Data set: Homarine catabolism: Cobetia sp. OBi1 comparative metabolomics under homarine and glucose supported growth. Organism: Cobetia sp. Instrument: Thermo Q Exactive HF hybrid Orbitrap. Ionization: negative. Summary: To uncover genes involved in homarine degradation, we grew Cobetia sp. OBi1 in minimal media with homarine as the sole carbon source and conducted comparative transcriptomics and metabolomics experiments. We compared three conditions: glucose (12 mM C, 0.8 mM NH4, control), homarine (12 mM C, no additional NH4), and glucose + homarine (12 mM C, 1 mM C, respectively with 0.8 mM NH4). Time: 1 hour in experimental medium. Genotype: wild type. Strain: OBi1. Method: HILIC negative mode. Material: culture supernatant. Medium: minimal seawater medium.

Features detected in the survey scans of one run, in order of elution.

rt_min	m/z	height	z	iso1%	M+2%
8.21	159.011	7.4e4	-	-	-
8.21	127.050	5.8e4	-	-	-
8.21	112.039	5.1e4	-	-	-
8.22	158.016	7.6e4	-	-	-
8.24	284.942	3.3e5	-	-	-
8.24	82.960	1.5e5	-	-	-
8.24	363.919	7.1e4	-	-	-
8.24	215.083	6.3e4	-	-	-
8.24	185.083	5.9e4	-	-	-
8.27	93.044	2.4e5	-	-	-
8.28	135.029	3.3e5	-	-	-
8.28	239.096	8.4e4	-	-	-
8.30	93.018	8.7e4	-	-	-
8.30	124.011	5.4e4	-	-	-
8.31	354.996	1.1e5	-	-	-
8.31	227.058	9.8e4	-	-	-
8.31	168.050	9.3e4	-	-	-
8.31	490.036	9.1e4	-	-	-
8.31	448.181	7.9e4	-	-	-
8.31	164.035	6.9e4	-	-	-
8.34	177.991	1.4e5	-	-	-
8.34	125.035	9.5e4	-	-	-
8.34	288.910	9.0e4	-	-	-
8.36	412.059	1.8e5	-	-	-
8.36	132.029	8.4e4	-	-	-
8.36	135.035	7.7e4	-	-	-
8.36	136.012	6.9e4	-	-	-
8.38	92.024	4.3e5	-	-	-
8.38	68.013	3.9e5	-	-	-
8.38	111.055	2.6e5	-	-	-
8.38	186.078	2.0e5	-	-	-
8.38	107.024	2.0e5	-	-	-
8.38	66.009	1.9e5	-	-	-
8.38	138.067	1.7e5	-	-	-
8.38	108.019	1.5e5	-	-	-
8.38	336.899	1.3e5	-	-	-
8.38	169.098	8.1e4	-	-	-
8.38	238.089	7.6e4	-	-	-
8.38	94.029	7.6e4	-	-	-
8.39	130.040	3.4e5	-	-	-
8.39	133.051	2.7e5	-	-	-
8.39	159.067	2.3e5	-	-	-
8.39	198.078	1.5e5	-	-	-
8.39	93.008	1.4e5	-	-	-
8.39	119.061	8.8e4	-	-	-
8.39	184.002	7.1e4	-	-	-
8.39	134.072	6.1e4	-	-	-
8.41	258.922	5.4e4	-	-	-
8.42	199.007	8.5e4	-	-	-
8.44	121.051	4.0e5	-	-	-
8.44	157.051	3.0e5	-	-	-
8.44	131.036	2.6e5	-	-	-
8.44	163.062	2.6e5	-	-	-
8.44	175.062	2.0e5	-	-	-
8.44	177.078	1.6e5	-	-	-
8.44	146.072	1.3e5	-	-	-
8.44	161.045	1.3e5	-	-	-
8.44	61.017	1.2e5	-	-	-
8.44	190.073	1.1e5	-	-	-
8.44	187.062	1.1e5	-	-	-
8.44	201.077	1.1e5	-	-	-
8.44	121.040	1.1e5	-	-	-
8.44	160.051	1.1e5	-	-	-
8.44	161.083	8.8e4	-	-	-
8.44	183.067	8.7e4	-	-	-
8.44	116.025	8.2e4	-	-	-
8.44	184.063	8.1e4	-	-	-
8.44	216.089	7.5e4	-	-	-
8.44	146.035	7.5e4	-	-	-
8.44	152.035	7.5e4	-	-	-
8.44	185.010	5.1e4	-	-	-
8.44	184.938	5.0e4	-	-	-
8.45	259.074	2.7e5	-	-	-
8.47	122.035	2.1e5	-	-	-
8.48	146.097	6.0e4	-	-	-
8.50	489.035	2.9e5	-	-	-
8.50	227.142	1.2e5	-	-	-
8.50	174.962	1.1e5	-	-	-
8.50	326.188	9.5e4	-	-	-
8.50	114.935	7.9e4	-	-	-
8.52	413.052	1.4e5	-	-	-
8.52	111.019	8.0e4	-	-	-
8.52	123.941	6.4e4	-	-	-
8.53	157.086	4.9e4	-	-	-
8.56	105.045	3.9e5	-	-	-
8.56	131.036	3.2e5	-	-	-
8.56	118.040	2.7e5	-	-	-
8.56	272.884	1.4e5	-	-	-
8.58	61.036	7.4e4	-	-	-
8.58	221.155	7.3e4	-	-	-
8.59	205.997	2.2e5	-	-	-
8.59	117.018	1.0e5	-	-	-
8.59	370.870	7.6e4	-	-	-
8.59	154.087	6.4e4	-	-	-
8.59	258.922	5.0e4	-	-	-
8.61	124.008	6.3e4	-	-	-
8.63	177.981	3.7e5	-	-	-
8.63	314.931	7.2e4	-	-	-
8.64	169.098	6.9e4	-	-	-
8.64	236.953	6.2e4	-	-	-
8.66	129.055	7.1e4	-	-	-
8.67	448.180	5.8e4	-	-	-
8.67	107.037	5.4e4	-	-	-
8.69	214.080	4.2e5	-	-	-
8.69	312.900	8.6e4	-	-	-
8.69	221.024	6.9e4	-	-	-
8.70	65.013	4.6e5	-	-	-
8.70	92.024	3.8e5	-	-	-
8.70	177.078	1.3e5	-	-	-
8.70	146.072	8.4e4	-	-	-
8.72	129.030	6.3e4	-	-	-
8.73	172.007	6.7e4	-	-	-
8.75	96.056	1.1e5	-	-	-
8.75	134.072	9.3e4	-	-	-
8.75	93.008	6.6e4	-	-	-
8.78	190.991	4.0e5	-	-	-
8.78	134.972	8.2e4	-	-	-
8.80	115.076	2.2e5	-	-	-
8.80	415.029	5.9e4	-	-	-
8.80	215.092	4.9e4	-	-	-
8.81	341.024	1.3e5	-	-	-
8.81	238.089	7.5e4	-	-	-
8.83	191.056	8.1e4	-	-	-
8.83	370.870	7.0e4	-	-	-
8.83	124.030	6.0e4	-	-	-
8.84	200.997	9.5e4	-	-	-
8.84	312.172	6.8e4	-	-	-
8.86	227.138	1.0e5	-	-	-
8.86	135.029	5.8e4	-	-	-
8.87	202.001	5.0e4	-	-	-
8.89	114.934	6.5e4	-	-	-
8.90	159.077	4.7e5	-	-	-
8.90	203.002	7.0e4	-	-	-
8.92	111.019	1.0e5	-	-	-
8.92	229.029	6.6e4	-	-	-
8.92	165.078	5.6e4	-	-	-
8.92	490.036	5.6e4	-	-	-
8.94	203.093	1.1e5	-	-	-
8.94	312.900	9.5e4	-	-	-
8.94	61.027	8.8e4	-	-	-
8.94	166.050	8.0e4	-	-	-
8.95	184.991	8.4e4	-	-	-
8.95	154.087	6.3e4	-	-	-
8.97	71.013	3.5e5	-	-	-
8.97	481.957	2.1e5	-	-	-
8.97	200.986	1.9e5	-	-	-
8.97	288.910	1.1e5	-	-	-
8.98	131.035	4.3e5	-	-	-
8.98	105.045	3.7e5	-	-	-
8.98	130.040	3.2e5	-	-	-
8.98	171.067	3.2e5	-	-	-
8.98	144.056	2.0e5	-	-	-
8.98	116.006	9.4e4	-	-	-
9.00	403.979	3.5e5	-	-	-
9.01	251.995	1.1e5	-	-	-
9.01	258.922	6.5e4	-	-	-
9.01	490.095	6.3e4	-	-	-
9.03	117.091	8.4e4	-	-	-
9.04	121.099	1.6e5	-	-	-
9.06	214.081	3.6e5	-	-	-
9.06	139.975	5.0e4	-	-	-
9.07	239.140	9.8e4	-	-	-
9.07	169.098	6.9e4	-	-	-
9.07	79.956	5.8e4	-	-	-
9.09	391.909	6.1e4	-	-	-
9.09	210.079	6.1e4	-	-	-
9.10	207.030	1.3e5	-	-	-
9.10	202.499	7.9e4	-	-	-
9.10	249.971	7.1e4	-	-	-
9.12	149.046	1.0e5	-	-	-
9.12	100.003	7.0e4	-	-	-
9.14	97.971	5.2e4	-	-	-
9.15	136.936	5.9e4	-	-	-
9.15	127.050	5.3e4	-	-	-
9.17	269.942	1.1e5	-	-	-
9.18	347.920	9.7e4	-	-	-
9.18	116.025	7.9e4	-	-	-
9.18	135.056	7.3e4	-	-	-
9.18	200.094	6.9e4	-	-	-
9.18	133.040	6.6e4	-	-	-
9.18	490.036	6.1e4	-	-	-
9.18	119.061	5.2e4	-	-	-
9.20	158.016	8.2e4	-	-	-
9.20	63.991	6.0e4	-	-	-
9.21	173.082	3.4e5	-	-	-
9.21	74.993	6.8e4	-	-	-
9.21	114.934	5.3e4	-	-	-
9.23	161.083	7.6e4	-	-	-
9.23	143.071	6.1e4	-	-	-
9.23	135.067	5.2e4	-	-	-
9.24	206.163	9.5e4	-	-	-
9.24	227.141	7.6e4	-	-	-
9.26	293.892	7.3e4	-	-	-
9.26	116.034	5.7e4	-	-	-
9.26	84.019	5.6e4	-	-	-
9.27	82.029	3.6e5	-	-	-
9.27	179.997	1.3e5	-	-	-
9.27	190.073	8.7e4	-	-	-
9.29	92.024	4.0e5	-	-	-
9.29	65.013	3.9e5	-	-	-
